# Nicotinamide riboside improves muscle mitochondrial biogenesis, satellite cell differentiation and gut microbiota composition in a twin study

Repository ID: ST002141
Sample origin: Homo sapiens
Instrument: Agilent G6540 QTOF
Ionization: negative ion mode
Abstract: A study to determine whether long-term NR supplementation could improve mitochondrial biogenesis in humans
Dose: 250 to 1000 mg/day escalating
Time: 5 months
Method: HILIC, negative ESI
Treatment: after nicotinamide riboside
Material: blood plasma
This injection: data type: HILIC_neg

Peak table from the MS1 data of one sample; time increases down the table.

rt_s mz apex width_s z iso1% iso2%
511 368.984 1.5e3 7 - - -
512 490.989 1.4e3 6 - - -
513 386.987 1.2e3 7 - - -
513 424.991 1.3e3 56 - - -
513 446.989 1.2e3 7 - - -
513 581.003 1.1e3 7 - - -
514 302.990 1.2e3 23 - - -
514 775.002 1.1e3 25 - - -
515 430.991 1.1e3 26 - - -
515 380.990 1.3e3 20 - - -
516 226.988 1.4e3 4 - - -
516 348.989 1.1e3 10 - - -
518 508.990 1.4e3 24 - - -
518 240.991 1.4e3 15 - - -
518 669.000 1.3e3 60 - - -
518 404.990 1.1e3 8 - - -
519 732.999 1.2e3 50 - - -
519 751.005 1.1e3 12 - - -
521 790.999 1.1e3 70 - - -
522 618.999 1.3e3 31 - - -
522 609.000 1.3e3 10 - - -
522 336.985 1.1e3 6 - - -
524 600.999 1.2e3 6 - - -
524 590.991 1.1e3 6 - - -
524 278.989 1.3e3 10 - - -
524 487.002 1.2e3 7 - - -
524 777.008 1.1e3 6 - - -
525 362.991 1.2e3 21 - - -
526 392.986 1.5e3 7 - - -
526 645.002 1.2e3 25 - - -
526 498.989 1.2e3 5 - - -
526 743.001 1.1e3 87 - - -
527 334.991 1.3e3 16 - - -
527 389.001 1.1e3 4 - - -
527 316.990 1.2e3 26 - - -
528 627.001 1.1e3 12 - - -
528 673.004 1.1e3 14 - - -
529 839.002 1.1e3 33 - - -
529 344.990 1.2e3 10 - - -
530 294.985 1.4e3 6 - - -
530 352.988 1.3e3 14 - - -
530 563.002 1.1e3 8 - - -
531 256.987 1.5e3 84 - - -
531 533.001 1.2e3 8 - - -
532 583.002 1.2e3 12 - - -
532 699.003 1.1e3 15 - - -
533 448.991 1.3e3 7 - - -
533 532.991 1.2e3 4 - - -
534 444.989 1.1e3 13 - - -
535 302.990 1.4e3 42 - - -
535 418.989 1.4e3 8 - - -
535 334.988 1.1e3 10 - - -
535 294.988 1.4e3 4 - - -
535 711.002 1.1e3 36 - - -
536 386.987 1.1e3 7 - - -
536 624.990 1.1e3 5 - - -
537 394.989 1.3e3 47 - - -
537 274.977 1.3e3 6 - - -
537 775.002 1.2e3 22 - - -
537 704.999 1.1e3 36 - - -
537 735.000 1.1e3 24 - - -
537 651.000 1.1e3 18 - - -
537 312.991 1.2e3 90 - - -
538 342.989 1.5e3 11 - - -
538 719.002 1.3e3 45 - - -
538 304.991 1.2e3 13 - - -
539 661.000 1.3e3 68 - - -
539 240.990 1.3e3 33 - - -
539 543.001 1.2e3 4 - - -
540 368.988 1.5e3 30 - - -
540 474.987 1.1e3 7 - - -
540 344.987 1.2e3 2 - - -
540 763.002 1.2e3 67 - - -
540 687.000 1.2e3 13 - - -
540 589.001 1.1e3 9 - - -
541 545.003 1.4e3 2 - - -
541 761.009 1.1e3 8 - - -
541 508.991 1.1e3 6 - - -
542 749.000 1.1e3 48 - - -
543 464.999 1.5e3 21 - - -
544 779.002 1.2e3 54 - - -
545 715.002 1.1e3 21 - - -
546 388.988 1.3e3 6 - - -
546 342.987 1.4e3 9 - - -
546 663.001 1.3e3 32 - - -
546 699.004 1.2e3 4 - - -
546 286.989 1.2e3 7 - - -
547 404.990 1.3e3 8 - - -
548 683.000 1.1e3 50 - - -
549 701.008 1.3e3 6 - - -
549 540.999 1.2e3 4 - - -
549 665.004 1.2e3 15 - - -
549 476.991 1.4e3 28 - - -
549 290.987 1.1e3 15 - - -
549 679.000 1.1e3 15 - - -
550 406.990 1.4e3 11 - - -
550 423.000 1.2e3 7 - - -
550 769.001 1.2e3 10 - - -
551 352.987 1.5e3 17 - - -
551 280.986 1.2e3 5 - - -
